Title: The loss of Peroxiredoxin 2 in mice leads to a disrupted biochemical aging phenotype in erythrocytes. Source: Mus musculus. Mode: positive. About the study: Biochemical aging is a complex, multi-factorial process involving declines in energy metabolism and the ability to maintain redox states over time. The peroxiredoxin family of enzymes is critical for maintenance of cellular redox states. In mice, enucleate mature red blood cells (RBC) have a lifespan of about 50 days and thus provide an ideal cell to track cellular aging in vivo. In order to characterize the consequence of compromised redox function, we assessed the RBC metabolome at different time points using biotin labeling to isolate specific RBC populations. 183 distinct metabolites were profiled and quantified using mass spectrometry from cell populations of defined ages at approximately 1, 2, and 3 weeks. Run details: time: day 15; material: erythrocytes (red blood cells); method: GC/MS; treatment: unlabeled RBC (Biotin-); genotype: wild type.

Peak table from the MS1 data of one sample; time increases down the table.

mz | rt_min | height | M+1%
89.1 | 5.32 | 1.4e5 | -
133.1 | 5.32 | 1.4e5 | -
216.1 | 5.32 | 1.2e5 | -
120.0 | 5.32 | 1.1e5 | -
79.2 | 5.32 | 1.1e5 | -
117.1 | 5.32 | 1.0e5 | -
63.0 | 5.32 | 1.0e5 | -
66.0 | 5.32 | 9.3e4 | -
57.1 | 5.32 | 8.9e4 | -
59.1 | 5.32 | 8.4e4 | -
71.1 | 5.32 | 7.7e4 | -
103.1 | 5.32 | 7.4e4 | -
102.2 | 5.32 | 7.3e4 | -
67.8 | 5.32 | 6.9e4 | -
129.8 | 5.32 | 6.3e4 | -
105.1 | 5.33 | 2.9e5 | -
70.0 | 5.33 | 2.1e5 | -
51.1 | 5.33 | 1.8e5 | -
56.1 | 5.33 | 1.4e5 | -
104.2 | 5.33 | 1.2e5 | -
146.0 | 5.33 | 1.2e5 | -
55.2 | 5.33 | 9.8e4 | -
106.0 | 5.33 | 7.6e4 | -
57.4 | 5.33 | 6.3e4 | -
199.1 | 5.33 | 8.3e4 | -
177.1 | 5.34 | 6.4e4 | -
117.1 | 5.36 | 7.0e4 | -
201.2 | 5.38 | 7.6e4 | -
188.2 | 5.38 | 2.5e5 | -
144.2 | 5.38 | 2.1e5 | -
146.2 | 5.38 | 1.3e5 | -
202.2 | 5.38 | 9.9e4 | -
102.3 | 5.38 | 6.3e4 | -
189.2 | 5.39 | 7.6e4 | -
209.1 | 5.42 | 2.3e5 | -
220.5 | 5.42 | 2.3e5 | -
144.1 | 5.42 | 1.9e5 | -
159.1 | 5.42 | 1.8e5 | -
146.3 | 5.42 | 1.7e5 | -
102.2 | 5.42 | 9.5e4 | -
218.8 | 5.42 | 9.2e4 | -
174.1 | 5.42 | 8.6e4 | -
117.2 | 5.42 | 8.1e4 | -
247.3 | 5.42 | 7.9e4 | -
263.1 | 5.42 | 7.6e4 | -
77.9 | 5.42 | 7.5e4 | -
150.2 | 5.42 | 6.9e4 | -
245.1 | 5.42 | 6.5e4 | -
158.2 | 5.42 | 6.2e4 | -
208.1 | 5.43 | 3.0e5 | -
191.1 | 5.43 | 2.7e5 | -
133.1 | 5.43 | 2.5e5 | 13
205.1 | 5.43 | 2.3e5 | -
148.1 | 5.43 | 2.2e5 | -
232.2 | 5.43 | 2.2e5 | -
168.1 | 5.43 | 2.1e5 | 19
206.5 | 5.43 | 2.0e5 | -
116.0 | 5.43 | 2.0e5 | -
100.1 | 5.43 | 2.0e5 | -
192.1 | 5.43 | 1.9e5 | -
131.1 | 5.43 | 1.8e5 | -
190.4 | 5.43 | 1.7e5 | -
252.1 | 5.43 | 1.7e5 | 21
155.0 | 5.43 | 1.6e5 | 12
224.2 | 5.43 | 1.6e5 | -
59.1 | 5.43 | 1.4e5 | -
261.3 | 5.43 | 1.4e5 | 28
193.1 | 5.43 | 1.3e5 | 20
189.2 | 5.43 | 1.2e5 | -
149.2 | 5.43 | 1.1e5 | -
295.1 | 5.43 | 1.1e5 | -
145.1 | 5.43 | 1.1e5 | -
171.2 | 5.43 | 1.0e5 | -
340.2 | 5.43 | 9.7e4 | -
298.0 | 5.43 | 9.3e4 | -
246.7 | 5.43 | 8.9e4 | -
177.1 | 5.43 | 7.8e4 | -
101.1 | 5.43 | 7.8e4 | -
129.6 | 5.43 | 7.6e4 | -
282.2 | 5.43 | 7.5e4 | -
276.2 | 5.43 | 7.3e4 | -
119.1 | 5.43 | 7.2e4 | -
145.8 | 5.43 | 7.0e4 | -
103.0 | 5.43 | 6.3e4 | -
130.0 | 5.43 | 1.8e5 | -
210.0 | 5.43 | 1.1e5 | -
132.2 | 5.43 | 8.9e4 | -
251.1 | 5.43 | 8.0e4 | -
233.2 | 5.43 | 7.2e4 | -
246.2 | 5.43 | 6.5e4 | -
174.9 | 5.43 | 6.4e4 | -
206.0 | 5.44 | 1.6e5 | -
68.1 | 5.45 | 7.7e4 | -
124.7 | 5.45 | 7.6e4 | -
70.0 | 5.46 | 1.9e5 | -
125.5 | 5.46 | 1.6e5 | -
55.1 | 5.46 | 1.1e5 | -
112.1 | 5.46 | 7.5e4 | -
71.1 | 5.46 | 3.0e5 | -
56.1 | 5.46 | 2.6e5 | -
